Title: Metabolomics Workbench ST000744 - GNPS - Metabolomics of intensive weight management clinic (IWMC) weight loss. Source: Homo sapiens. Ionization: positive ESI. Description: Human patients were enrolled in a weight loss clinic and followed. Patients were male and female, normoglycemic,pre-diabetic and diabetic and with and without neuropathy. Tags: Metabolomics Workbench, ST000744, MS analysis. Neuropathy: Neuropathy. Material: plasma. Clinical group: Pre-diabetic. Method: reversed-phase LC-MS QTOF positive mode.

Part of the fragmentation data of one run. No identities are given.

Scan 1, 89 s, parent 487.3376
292.2382 (7.8)
321.2389 (13.9)
368.3618 (7.2)
398.3575 (10.1)
406.3795 (12.2)
416.3603 (37.7)
434.3745 (47.9)
452.3852 (14.7)
470.3917 (100.0)
487.3417 (95.1)

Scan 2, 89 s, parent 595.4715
317.1175 (100.0)
317.1819 (43.1)
420.1956 (11.6)
457.3555 (7.7)
479.2699 (7.5)
508.3499 (9.3)
535.2784 (8.5)
535.3085 (9.4)
577.4813 (9.1)
595.4631 (48.5)

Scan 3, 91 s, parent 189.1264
77.0398 (5.1)
79.0565 (4.9)
103.0551 (4.3)
105.0684 (21.1)
115.0521 (2.0)
119.0863 (4.6)
133.0645 (100.0)
145.1013 (2.3)
189.1265 (83.1)

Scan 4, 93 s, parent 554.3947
104.1071 (2.2)
184.0729 (12.4)
478.3312 (7.2)
496.3416 (100.0)
554.3947 (16.6)

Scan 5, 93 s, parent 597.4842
59.0614 (9.6)
184.0734 (3.2)
319.1190 (3.9)
319.1625 (2.0)
496.3405 (22.8)
497.3350 (1.9)
518.3312 (2.0)
561.4749 (4.0)
580.4471 (2.4)
597.4830 (100.0)

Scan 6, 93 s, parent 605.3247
59.0622 (4.4)
184.0738 (5.2)
529.3504 (2.4)
545.3151 (3.5)
546.3581 (8.0)
547.3582 (59.1)
570.4169 (2.8)
603.4277 (2.6)
603.5040 (3.7)
605.3200 (100.0)

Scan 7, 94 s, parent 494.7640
184.0759 (84.0)
284.1664 (50.2)
375.1856 (79.9)
436.1668 (85.5)
441.3900 (57.8)
458.3632 (68.7)
459.3604 (93.3)
476.3729 (100.0)
477.3784 (55.1)
477.3880 (92.3)

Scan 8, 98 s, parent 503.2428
59.0620 (10.0)
104.1058 (5.9)
119.0853 (5.8)
314.2784 (5.1)
443.2768 (12.2)
444.2810 (71.7)
467.3860 (8.5)
485.4022 (8.3)
486.2986 (7.3)
503.2430 (100.0)

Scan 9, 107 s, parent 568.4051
184.0724 (24.2)
509.2673 (3.3)
510.3568 (100.0)
551.4667 (2.8)
568.4094 (15.2)

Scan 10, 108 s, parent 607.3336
59.0623 (17.8)
184.0737 (16.5)
279.2365 (11.2)
326.2190 (12.7)
522.3527 (100.0)
549.3381 (12.3)
553.4258 (12.3)
589.3702 (10.9)
589.4434 (16.7)
590.4518 (12.7)

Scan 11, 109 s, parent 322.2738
193.1216 (4.1)
239.1528 (4.6)
281.1761 (6.2)
281.2072 (7.5)
287.1390 (5.0)
287.2424 (3.8)
304.2274 (9.1)
305.2428 (6.5)
305.2674 (9.7)
322.2785 (100.0)

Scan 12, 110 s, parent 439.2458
135.0795 (3.3)
207.1053 (3.3)
263.1278 (2.6)
305.1790 (3.0)
319.1955 (100.0)
320.1989 (4.4)
337.2108 (3.1)
379.2174 (20.5)
439.2484 (34.5)

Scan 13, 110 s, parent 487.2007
219.0532 (11.8)
353.1217 (2.3)
353.1365 (2.9)
416.3658 (2.5)
427.1991 (2.5)
434.3730 (5.3)
452.3827 (2.6)
470.2597 (1.9)
470.3861 (8.9)
487.2009 (100.0)

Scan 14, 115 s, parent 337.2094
59.0622 (87.5)
151.0971 (11.8)
152.1006 (5.1)
170.9958 (5.2)
225.0370 (5.0)
279.0927 (10.4)
319.1936 (100.0)
319.2704 (4.0)
320.2910 (18.3)
337.2131 (61.0)

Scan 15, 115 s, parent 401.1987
319.1780 (2.1)
319.1982 (12.1)
341.0865 (0.9)
341.1869 (15.7)
341.2202 (0.9)
360.2182 (0.9)
383.3411 (2.2)
401.1986 (100.0)

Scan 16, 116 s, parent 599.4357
59.0624 (8.7)
219.1754 (3.6)
319.1948 (100.0)
337.2105 (2.1)
470.2267 (4.0)
539.3649 (2.1)
599.4345 (84.7)

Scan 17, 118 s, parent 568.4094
104.1071 (2.3)
184.0734 (11.8)
492.3463 (6.8)
510.3575 (100.0)
568.4092 (17.1)

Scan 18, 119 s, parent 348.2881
98.9872 (7.2)
151.0950 (2.6)
159.0813 (2.7)
220.1211 (3.5)
235.1416 (3.7)
307.1949 (20.8)
313.2776 (9.3)
331.0031 (7.7)
331.2823 (13.1)
348.2905 (100.0)

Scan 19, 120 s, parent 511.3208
86.0969 (4.0)
104.1074 (23.8)
105.1105 (6.9)
124.9995 (6.7)
184.0733 (100.0)
185.0761 (33.2)
328.2927 (7.1)
455.1362 (8.2)
493.3495 (68.8)
509.7335 (5.8)

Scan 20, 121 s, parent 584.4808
104.1065 (9.9)
251.1960 (9.8)
277.2148 (14.1)
407.3148 (9.1)
513.4286 (13.0)
531.4413 (41.1)
548.2931 (9.2)
549.4561 (100.0)
567.4635 (85.3)
584.4894 (86.2)

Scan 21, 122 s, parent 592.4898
59.0624 (22.3)
279.2314 (16.0)
461.3612 (16.5)
473.2629 (20.2)
495.0779 (13.9)
531.2583 (10.0)
532.3334 (47.1)
533.2834 (14.7)
557.4562 (100.0)
575.4647 (50.4)

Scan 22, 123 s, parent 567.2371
59.0620 (12.1)
319.1826 (2.3)
507.2878 (2.3)
507.3455 (2.4)
513.4354 (2.3)
526.2322 (2.3)
526.2560 (4.1)
532.4504 (3.2)
549.4452 (4.8)
567.2386 (100.0)

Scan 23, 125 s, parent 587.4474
281.2521 (53.8)
317.2600 (48.2)
318.2706 (48.8)
319.2023 (37.1)
527.1869 (37.5)
527.2146 (30.3)
527.2968 (39.0)
531.1271 (100.0)
534.4608 (46.5)
552.4777 (54.7)

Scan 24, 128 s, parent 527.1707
133.0858 (2.1)
223.0513 (1.6)
224.0550 (1.8)
327.2040 (3.7)
328.2079 (4.2)
454.1255 (6.2)
471.1125 (4.7)
510.1905 (37.4)
510.4088 (7.6)
527.1732 (100.0)

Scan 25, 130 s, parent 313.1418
59.0628 (2.5)
91.0547 (31.1)
139.0772 (2.0)
149.0223 (45.3)
205.0877 (10.9)
295.1950 (100.0)
296.1785 (8.8)
296.2158 (3.3)
313.1420 (14.5)

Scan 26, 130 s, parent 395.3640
89.0594 (21.1)
133.0852 (19.0)
134.0883 (9.2)
195.1227 (87.2)
196.1251 (58.7)
295.1954 (13.8)
313.1678 (6.1)
377.3285 (6.5)
378.3306 (100.0)
395.3589 (83.4)

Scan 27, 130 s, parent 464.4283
88.1124 (37.1)
171.1369 (100.0)
292.3023 (24.0)
310.3123 (23.4)
401.3387 (19.0)
411.3277 (26.6)
429.3304 (49.5)
446.3088 (40.1)
447.3462 (48.2)
464.4338 (40.2)

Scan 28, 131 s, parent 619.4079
88.1129 (100.0)
89.1164 (16.9)
119.0854 (11.1)
531.2767 (40.5)
532.2801 (7.7)
559.2100 (4.0)
559.3616 (4.3)
559.4595 (3.8)

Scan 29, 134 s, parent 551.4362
119.0847 (8.6)
120.0908 (4.9)
295.1952 (90.0)
313.2037 (6.4)
400.2134 (4.0)
491.2349 (4.0)
510.2305 (5.8)
533.4619 (6.3)
534.2869 (59.5)
551.4352 (100.0)

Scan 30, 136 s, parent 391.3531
57.0703 (2.2)
59.0627 (13.4)
71.0854 (2.9)
121.0292 (2.8)
149.0226 (100.0)
167.0323 (12.6)
261.1511 (2.2)
279.1598 (8.2)
356.9782 (2.3)
391.3542 (53.0)
